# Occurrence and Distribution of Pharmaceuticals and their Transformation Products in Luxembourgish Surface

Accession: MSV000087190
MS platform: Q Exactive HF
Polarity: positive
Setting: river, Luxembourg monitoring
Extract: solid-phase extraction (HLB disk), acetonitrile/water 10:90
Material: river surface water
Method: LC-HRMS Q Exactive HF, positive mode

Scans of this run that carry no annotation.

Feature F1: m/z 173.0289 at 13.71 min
low abundance, below 10% at m/z 111.0442,116.9663,130.9820,144.9977,155.0705,156.9977.
less abundant, 10-40% at m/z 173.0291.
abundant, above 40% of base peak at m/z 159.0133.

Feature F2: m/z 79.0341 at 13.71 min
low abundance, below 10% at m/z 62.0186,62.9901.
less abundant, 10-40% at m/z 61.0108.
abundant, above 40% of base peak at m/z 63.9979.

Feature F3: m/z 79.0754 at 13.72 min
low abundance, below 10% at m/z 62.0187,62.9901.
less abundant, 10-40% at m/z 61.0108.
abundant, above 40% of base peak at m/z 63.9979.

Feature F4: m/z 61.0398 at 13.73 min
less abundant, 10-40% at m/z 61.0109,61.0399,61.0843.
abundant, above 40% of base peak at m/z 61.0650.

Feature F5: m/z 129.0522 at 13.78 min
abundant, above 40% of base peak at m/z 60.9870,69.0700,86.0965,86.1040,111.0444,112.0761.

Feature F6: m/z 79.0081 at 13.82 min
low abundance, below 10% at m/z 62.0186,62.9901.
less abundant, 10-40% at m/z 61.0108.
abundant, above 40% of base peak at m/z 63.9979.

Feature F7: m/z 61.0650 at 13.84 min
less abundant, 10-40% at m/z 61.0109,61.0399,61.0844.
abundant, above 40% of base peak at m/z 61.0650.

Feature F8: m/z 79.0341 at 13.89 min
low abundance, below 10% at m/z 62.0186,62.9901.
less abundant, 10-40% at m/z 61.0108.
abundant, above 40% of base peak at m/z 63.9979.

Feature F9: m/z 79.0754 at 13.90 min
low abundance, below 10% at m/z 62.0187,62.9901.
less abundant, 10-40% at m/z 61.0109.
abundant, above 40% of base peak at m/z 63.9979.

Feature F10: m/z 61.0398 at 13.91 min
less abundant, 10-40% at m/z 61.0109,61.0399,61.0844.
abundant, above 40% of base peak at m/z 61.0650.

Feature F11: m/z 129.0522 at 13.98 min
less abundant, 10-40% at m/z 58.9084,66.0662,97.1180,105.9647,120.8948.
abundant, above 40% of base peak at m/z 69.0700,86.0965,112.0757,129.0547.

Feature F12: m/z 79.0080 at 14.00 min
low abundance, below 10% at m/z 62.0186,62.9901.
less abundant, 10-40% at m/z 61.0108.
abundant, above 40% of base peak at m/z 63.9979.

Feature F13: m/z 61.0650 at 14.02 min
less abundant, 10-40% at m/z 61.0109,61.0399,61.0843.
abundant, above 40% of base peak at m/z 61.0650.

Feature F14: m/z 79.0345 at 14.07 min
low abundance, below 10% at m/z 62.0187,62.9901.
less abundant, 10-40% at m/z 61.0109.
abundant, above 40% of base peak at m/z 63.9979.

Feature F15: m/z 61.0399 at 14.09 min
less abundant, 10-40% at m/z 61.0109,61.0399,61.0844.
abundant, above 40% of base peak at m/z 61.0650.

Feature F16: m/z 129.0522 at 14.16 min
less abundant, 10-40% at m/z 66.0543,69.9399,90.9204.
abundant, above 40% of base peak at m/z 55.0546,69.0702,86.0966,101.0597,112.0760,129.0548.

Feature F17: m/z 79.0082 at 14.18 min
low abundance, below 10% at m/z 62.0186,62.9901.
less abundant, 10-40% at m/z 61.0108.
abundant, above 40% of base peak at m/z 63.9979.

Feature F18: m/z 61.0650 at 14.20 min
less abundant, 10-40% at m/z 61.0109,61.0399,61.0844.
abundant, above 40% of base peak at m/z 61.0650.

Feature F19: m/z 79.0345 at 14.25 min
low abundance, below 10% at m/z 62.0187,62.9901.
less abundant, 10-40% at m/z 61.0108.
abundant, above 40% of base peak at m/z 63.9979.

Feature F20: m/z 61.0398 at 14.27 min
less abundant, 10-40% at m/z 61.0109,61.0399,61.0844.
abundant, above 40% of base peak at m/z 61.0650.

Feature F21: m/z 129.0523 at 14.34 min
less abundant, 10-40% at m/z 83.0494,85.0285,86.0769,101.0599.
abundant, above 40% of base peak at m/z 55.0181,57.0338,69.0699,86.0967,112.0760,129.0546.

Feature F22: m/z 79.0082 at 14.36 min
low abundance, below 10% at m/z 62.0187,62.9901.
less abundant, 10-40% at m/z 61.0108.
abundant, above 40% of base peak at m/z 63.9979.

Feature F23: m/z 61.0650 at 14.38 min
less abundant, 10-40% at m/z 61.0109,61.0399,61.0843.
abundant, above 40% of base peak at m/z 61.0650.

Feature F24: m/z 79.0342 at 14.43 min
low abundance, below 10% at m/z 62.0187,62.9901.
less abundant, 10-40% at m/z 61.0108.
abundant, above 40% of base peak at m/z 63.9979.

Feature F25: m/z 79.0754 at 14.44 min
low abundance, below 10% at m/z 62.0187,62.9901.
less abundant, 10-40% at m/z 61.0108.
abundant, above 40% of base peak at m/z 63.9979.

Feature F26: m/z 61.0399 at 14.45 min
low abundance, below 10% at m/z 61.0872.
less abundant, 10-40% at m/z 61.0109,61.0399.
abundant, above 40% of base peak at m/z 61.0650.

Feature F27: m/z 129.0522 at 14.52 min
less abundant, 10-40% at m/z 55.0544,58.0419,83.0855,111.0444.
abundant, above 40% of base peak at m/z 69.0699,86.0964,112.0759,129.0535.

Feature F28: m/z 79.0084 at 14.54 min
low abundance, below 10% at m/z 62.0187,62.9901.
less abundant, 10-40% at m/z 61.0108.
abundant, above 40% of base peak at m/z 63.9979.

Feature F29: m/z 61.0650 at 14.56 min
low abundance, below 10% at m/z 61.0873.
less abundant, 10-40% at m/z 61.0109,61.0399.
abundant, above 40% of base peak at m/z 61.0651.

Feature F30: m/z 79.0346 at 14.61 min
low abundance, below 10% at m/z 62.0187,62.9901.
less abundant, 10-40% at m/z 61.0108.
abundant, above 40% of base peak at m/z 63.9979.

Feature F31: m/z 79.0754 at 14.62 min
low abundance, below 10% at m/z 62.0187,62.9901.
less abundant, 10-40% at m/z 61.0108.
abundant, above 40% of base peak at m/z 63.9979.

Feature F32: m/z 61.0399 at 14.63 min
less abundant, 10-40% at m/z 61.0109,61.0400,61.0844.
abundant, above 40% of base peak at m/z 61.0651.

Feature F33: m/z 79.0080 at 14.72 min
low abundance, below 10% at m/z 62.0187,62.9901.
less abundant, 10-40% at m/z 61.0108.
abundant, above 40% of base peak at m/z 63.9979.

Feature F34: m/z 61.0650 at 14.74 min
low abundance, below 10% at m/z 61.0873.
less abundant, 10-40% at m/z 61.0109,61.0399.
abundant, above 40% of base peak at m/z 61.0650.

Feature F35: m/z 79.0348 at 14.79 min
low abundance, below 10% at m/z 62.0187,62.9901.
less abundant, 10-40% at m/z 61.0109.
abundant, above 40% of base peak at m/z 63.9979.

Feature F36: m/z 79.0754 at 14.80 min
low abundance, below 10% at m/z 62.0187,62.9901.
less abundant, 10-40% at m/z 61.0109.
abundant, above 40% of base peak at m/z 63.9979.

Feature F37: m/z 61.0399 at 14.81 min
low abundance, below 10% at m/z 61.0873.
less abundant, 10-40% at m/z 61.0109,61.0399.
abundant, above 40% of base peak at m/z 61.0650.

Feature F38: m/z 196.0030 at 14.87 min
abundant, above 40% of base peak at m/z 55.0545,126.0917,132.0620,139.0699,151.9883,152.0686,164.0426,167.9830,178.1230,182.0719.

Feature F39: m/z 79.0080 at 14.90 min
low abundance, below 10% at m/z 62.0187,62.9901.
less abundant, 10-40% at m/z 61.0109.
abundant, above 40% of base peak at m/z 63.9979.

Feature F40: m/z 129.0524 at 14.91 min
less abundant, 10-40% at m/z 86.0966,124.0040.
abundant, above 40% of base peak at m/z 51.0173,69.0700,83.0492,85.0284,111.0442,112.0760.

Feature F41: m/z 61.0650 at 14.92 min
low abundance, below 10% at m/z 61.0873.
less abundant, 10-40% at m/z 61.0109,61.0399.
abundant, above 40% of base peak at m/z 61.0650.

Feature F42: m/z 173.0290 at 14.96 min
low abundance, below 10% at m/z 101.0598,111.0442,116.9663,130.9820,144.9976,155.0704,156.9977.
less abundant, 10-40% at m/z 173.0291.
abundant, above 40% of base peak at m/z 159.0133.

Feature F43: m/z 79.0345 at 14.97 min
low abundance, below 10% at m/z 62.0187,62.9901.
less abundant, 10-40% at m/z 61.0108.
abundant, above 40% of base peak at m/z 63.9979.

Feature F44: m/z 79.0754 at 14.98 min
low abundance, below 10% at m/z 62.0187,62.9901.
less abundant, 10-40% at m/z 61.0109.
abundant, above 40% of base peak at m/z 63.9979.

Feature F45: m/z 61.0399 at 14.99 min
low abundance, below 10% at m/z 61.0872.
less abundant, 10-40% at m/z 61.0109,61.0399.
abundant, above 40% of base peak at m/z 61.0650.

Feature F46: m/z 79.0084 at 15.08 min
low abundance, below 10% at m/z 62.0187,62.9901.
less abundant, 10-40% at m/z 61.0108.
abundant, above 40% of base peak at m/z 63.9979.

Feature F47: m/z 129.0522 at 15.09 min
less abundant, 10-40% at m/z 59.0265.
abundant, above 40% of base peak at m/z 69.0699,83.0495,83.0855,86.0965,101.0597,112.0758.

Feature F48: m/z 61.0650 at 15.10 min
less abundant, 10-40% at m/z 61.0109,61.0399.
abundant, above 40% of base peak at m/z 61.0650.

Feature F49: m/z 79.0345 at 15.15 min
low abundance, below 10% at m/z 62.0187,62.9901.
less abundant, 10-40% at m/z 61.0108.
abundant, above 40% of base peak at m/z 63.9979.

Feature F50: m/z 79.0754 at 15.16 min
low abundance, below 10% at m/z 62.0187,62.9901.
less abundant, 10-40% at m/z 61.0109.
abundant, above 40% of base peak at m/z 63.9979.

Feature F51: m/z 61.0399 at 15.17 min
low abundance, below 10% at m/z 61.0873.
less abundant, 10-40% at m/z 61.0109,61.0399.
abundant, above 40% of base peak at m/z 61.0650.

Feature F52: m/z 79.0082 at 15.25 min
low abundance, below 10% at m/z 62.0186,62.9901.
less abundant, 10-40% at m/z 61.0108.
abundant, above 40% of base peak at m/z 63.9979.

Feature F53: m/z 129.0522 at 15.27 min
less abundant, 10-40% at m/z 62.0700,69.0700,79.9876,126.8515.
abundant, above 40% of base peak at m/z 83.0854,86.0966,112.0757.

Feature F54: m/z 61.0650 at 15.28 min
low abundance, below 10% at m/z 61.0872.
less abundant, 10-40% at m/z 61.0109,61.0399.
abundant, above 40% of base peak at m/z 61.0650.

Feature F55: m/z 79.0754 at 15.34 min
low abundance, below 10% at m/z 62.0187,62.9901.
less abundant, 10-40% at m/z 61.0109.
abundant, above 40% of base peak at m/z 63.9979.

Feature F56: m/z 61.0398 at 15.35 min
low abundance, below 10% at m/z 61.0873.
less abundant, 10-40% at m/z 61.0109,61.0399.
abundant, above 40% of base peak at m/z 61.0650.

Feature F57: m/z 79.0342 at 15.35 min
low abundance, below 10% at m/z 62.0187,62.9901.
less abundant, 10-40% at m/z 61.0109.
abundant, above 40% of base peak at m/z 63.9979.

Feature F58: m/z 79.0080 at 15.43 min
low abundance, below 10% at m/z 62.0187,62.9901.
less abundant, 10-40% at m/z 61.0108.
abundant, above 40% of base peak at m/z 63.9979.

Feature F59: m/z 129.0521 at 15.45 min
abundant, above 40% of base peak at m/z 69.0701,82.9194,84.0890,86.0967,96.9764,112.0758.

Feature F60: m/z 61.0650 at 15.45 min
less abundant, 10-40% at m/z 61.0109,61.0399.
abundant, above 40% of base peak at m/z 61.0650.

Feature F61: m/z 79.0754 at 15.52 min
low abundance, below 10% at m/z 62.0186,62.9901.
less abundant, 10-40% at m/z 61.0108.
abundant, above 40% of base peak at m/z 63.9979.

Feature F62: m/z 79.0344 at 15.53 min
low abundance, below 10% at m/z 62.0187,62.9901.
less abundant, 10-40% at m/z 61.0109.
abundant, above 40% of base peak at m/z 63.9979.

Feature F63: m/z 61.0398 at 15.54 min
low abundance, below 10% at m/z 61.0872.
less abundant, 10-40% at m/z 61.0109,61.0399.
abundant, above 40% of base peak at m/z 61.0650.

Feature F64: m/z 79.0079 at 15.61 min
low abundance, below 10% at m/z 62.0187,62.9901.
less abundant, 10-40% at m/z 61.0109.
abundant, above 40% of base peak at m/z 63.9979.

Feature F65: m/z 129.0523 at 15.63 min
less abundant, 10-40% at m/z 83.0493.
abundant, above 40% of base peak at m/z 55.0546,72.9697,76.9687,86.0966,112.0761.

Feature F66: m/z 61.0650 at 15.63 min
low abundance, below 10% at m/z 61.0872.
less abundant, 10-40% at m/z 61.0109,61.0399.
abundant, above 40% of base peak at m/z 61.0650.

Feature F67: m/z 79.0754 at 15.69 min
low abundance, below 10% at m/z 62.0187,62.9901.
less abundant, 10-40% at m/z 61.0109.
abundant, above 40% of base peak at m/z 63.9979.

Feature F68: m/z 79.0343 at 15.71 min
low abundance, below 10% at m/z 62.0187,62.9901.
less abundant, 10-40% at m/z 61.0108.
abundant, above 40% of base peak at m/z 63.9979.

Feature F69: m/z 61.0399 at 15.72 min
low abundance, below 10% at m/z 61.0873.
less abundant, 10-40% at m/z 61.0109,61.0399.
abundant, above 40% of base peak at m/z 61.0650.

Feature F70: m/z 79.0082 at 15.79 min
low abundance, below 10% at m/z 62.0187,62.9901.
less abundant, 10-40% at m/z 61.0108.
abundant, above 40% of base peak at m/z 63.9979.

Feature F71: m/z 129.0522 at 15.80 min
abundant, above 40% of base peak at m/z 55.0056,59.0493,62.8885,69.0701,83.0855,84.0892,86.0968,90.0121,112.0758.

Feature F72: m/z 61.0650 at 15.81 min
low abundance, below 10% at m/z 61.0873.
less abundant, 10-40% at m/z 61.0109,61.0399.
abundant, above 40% of base peak at m/z 61.0650.

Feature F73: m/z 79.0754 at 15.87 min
low abundance, below 10% at m/z 62.0187,62.9901.
less abundant, 10-40% at m/z 61.0109.
abundant, above 40% of base peak at m/z 63.9979.

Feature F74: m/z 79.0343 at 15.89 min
low abundance, below 10% at m/z 62.0187,62.9901.
less abundant, 10-40% at m/z 61.0109.
abundant, above 40% of base peak at m/z 63.9979.

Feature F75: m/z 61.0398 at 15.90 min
less abundant, 10-40% at m/z 61.0109,61.0399.
abundant, above 40% of base peak at m/z 61.0650.

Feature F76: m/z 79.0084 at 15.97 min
low abundance, below 10% at m/z 62.0187,62.9901.
less abundant, 10-40% at m/z 61.0108.
abundant, above 40% of base peak at m/z 63.9979.

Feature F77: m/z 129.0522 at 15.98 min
abundant, above 40% of base peak at m/z 86.0965,89.9585,98.9155,112.0760.

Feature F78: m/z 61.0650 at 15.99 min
less abundant, 10-40% at m/z 61.0109,61.0399.
abundant, above 40% of base peak at m/z 61.0650.

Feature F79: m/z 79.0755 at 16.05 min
low abundance, below 10% at m/z 62.0187,62.9901.
less abundant, 10-40% at m/z 61.0108.
abundant, above 40% of base peak at m/z 63.9979.

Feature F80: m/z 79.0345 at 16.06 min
low abundance, below 10% at m/z 62.0187,62.9901.
less abundant, 10-40% at m/z 61.0109.
abundant, above 40% of base peak at m/z 63.9979.

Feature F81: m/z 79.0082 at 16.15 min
low abundance, below 10% at m/z 62.0187,62.9901.
less abundant, 10-40% at m/z 61.0108.
abundant, above 40% of base peak at m/z 63.9979.

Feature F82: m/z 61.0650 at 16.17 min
less abundant, 10-40% at m/z 61.0109,61.0399.
abundant, above 40% of base peak at m/z 61.0650.

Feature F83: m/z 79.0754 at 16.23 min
low abundance, below 10% at m/z 62.0187,62.9901.
less abundant, 10-40% at m/z 61.0109.
abundant, above 40% of base peak at m/z 63.9979.

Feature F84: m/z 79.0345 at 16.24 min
low abundance, below 10% at m/z 62.0186,62.9901.
less abundant, 10-40% at m/z 61.0108.
abundant, above 40% of base peak at m/z 63.9979.

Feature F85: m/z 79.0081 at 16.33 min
low abundance, below 10% at m/z 62.0187,62.9901.
less abundant, 10-40% at m/z 61.0108.
abundant, above 40% of base peak at m/z 63.9979.

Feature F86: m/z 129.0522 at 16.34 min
abundant, above 40% of base peak at m/z 83.0857,86.0966,112.0760.

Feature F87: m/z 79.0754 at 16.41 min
low abundance, below 10% at m/z 62.0187,62.9901.
less abundant, 10-40% at m/z 61.0108.
abundant, above 40% of base peak at m/z 63.9979.

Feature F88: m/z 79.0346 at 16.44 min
low abundance, below 10% at m/z 62.0187,62.9901.
less abundant, 10-40% at m/z 61.0108.
abundant, above 40% of base peak at m/z 63.9979.

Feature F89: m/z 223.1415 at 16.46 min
low abundance, below 10% at m/z 81.0700,107.0856,123.0804,167.0858,177.1275.
less abundant, 10-40% at m/z 135.0807,192.0782,205.1225,205.1591.
abundant, above 40% of base peak at m/z 223.1425.

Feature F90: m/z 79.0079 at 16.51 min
low abundance, below 10% at m/z 62.0187,62.9901.
less abundant, 10-40% at m/z 61.0109.
abundant, above 40% of base peak at m/z 63.9979.

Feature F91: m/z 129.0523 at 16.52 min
abundant, above 40% of base peak at m/z 56.0722,69.0702,86.0966.

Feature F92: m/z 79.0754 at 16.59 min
low abundance, below 10% at m/z 62.0187,62.9901.
less abundant, 10-40% at m/z 61.0108.
abundant, above 40% of base peak at m/z 63.9979.

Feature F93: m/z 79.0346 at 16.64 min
low abundance, below 10% at m/z 62.0187,62.9901.
less abundant, 10-40% at m/z 61.0108.
abundant, above 40% of base peak at m/z 63.9979.

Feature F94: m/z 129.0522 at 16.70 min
abundant, above 40% of base peak at m/z 53.0638,55.0150,85.0649,85.9080,86.0964.

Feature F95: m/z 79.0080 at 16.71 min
low abundance, below 10% at m/z 62.0186,62.9901.
less abundant, 10-40% at m/z 61.0108.
abundant, above 40% of base peak at m/z 63.9979.

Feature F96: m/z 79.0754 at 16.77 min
low abundance, below 10% at m/z 62.0187,62.9901.
less abundant, 10-40% at m/z 61.0108.
abundant, above 40% of base peak at m/z 63.9979.

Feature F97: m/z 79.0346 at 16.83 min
low abundance, below 10% at m/z 62.0187,62.9901.
less abundant, 10-40% at m/z 61.0109.
abundant, above 40% of base peak at m/z 63.9979.

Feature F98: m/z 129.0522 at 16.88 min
abundant, above 40% of base peak at m/z 69.0699,76.8756,95.1232.

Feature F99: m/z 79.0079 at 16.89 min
low abundance, below 10% at m/z 62.0187,62.9901.
less abundant, 10-40% at m/z 61.0108.
abundant, above 40% of base peak at m/z 63.9979.

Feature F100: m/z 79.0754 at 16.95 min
low abundance, below 10% at m/z 62.0187,62.9901.
less abundant, 10-40% at m/z 61.0108.
abundant, above 40% of base peak at m/z 63.9979.
